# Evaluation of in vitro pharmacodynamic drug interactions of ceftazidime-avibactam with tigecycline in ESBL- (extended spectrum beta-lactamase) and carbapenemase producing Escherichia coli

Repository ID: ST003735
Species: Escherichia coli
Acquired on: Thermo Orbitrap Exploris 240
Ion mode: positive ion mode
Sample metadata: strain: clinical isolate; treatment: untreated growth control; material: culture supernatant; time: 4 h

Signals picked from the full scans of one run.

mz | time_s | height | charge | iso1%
416.2864 | 584 | 6.2e5 | - | -
526.2613 | 584 | 5.6e5 | - | -
241.1181 | 584 | 1.0e6 | - | -
575.3028 | 584 | 9.9e5 | 1 | 20
704.3922 | 584 | 5.8e5 | 1 | 39
267.1085 | 585 | 1.5e6 | 1 | 19
259.1420 | 585 | 1.2e6 | - | -
576.2867 | 585 | 6.2e5 | - | -
232.1734 | 585 | 6.2e5 | - | -
560.3033 | 585 | 5.9e5 | - | -
203.1137 | 586 | 2.3e6 | - | -
206.1021 | 586 | 1.4e6 | - | -
430.1929 | 586 | 9.0e5 | 1 | 23
258.1518 | 586 | 8.7e5 | - | -
328.1976 | 587 | 2.3e6 | 1 | 16
331.1721 | 587 | 1.7e6 | 1 | 13
122.0828 | 587 | 1.6e6 | - | -
311.1346 | 587 | 1.0e6 | - | -
301.1503 | 587 | 8.7e5 | - | -
342.1656 | 587 | 6.4e5 | - | -
357.1878 | 588 | 2.6e6 | 1 | 16
269.1507 | 588 | 9.4e5 | - | -
427.1818 | 588 | 7.8e5 | - | -
287.1711 | 589 | 4.2e6 | 1 | 12
511.2504 | 589 | 3.7e6 | 1 | 26
288.2027 | 589 | 3.6e6 | 1 | 15
243.1450 | 589 | 9.1e5 | - | -
192.0865 | 589 | 7.1e5 | - | -
193.6299 | 589 | 6.1e5 | - | -
404.1924 | 589 | 5.8e5 | - | -
246.1446 | 590 | 2.4e6 | 1 | 11
203.1025 | 590 | 2.3e6 | 1 | 8
303.1659 | 590 | 1.6e6 | 1 | 16
536.3183 | 590 | 1.3e6 | 1 | 29
304.1500 | 591 | 1.5e6 | 1 | 15
617.3606 | 591 | 7.7e5 | 1 | 37
86.0963 | 592 | 5.7e6 | - | -
90.0548 | 592 | 5.2e6 | - | -
616.2925 | 592 | 1.6e6 | 1 | 31
626.3129 | 592 | 1.4e6 | 1 | 27
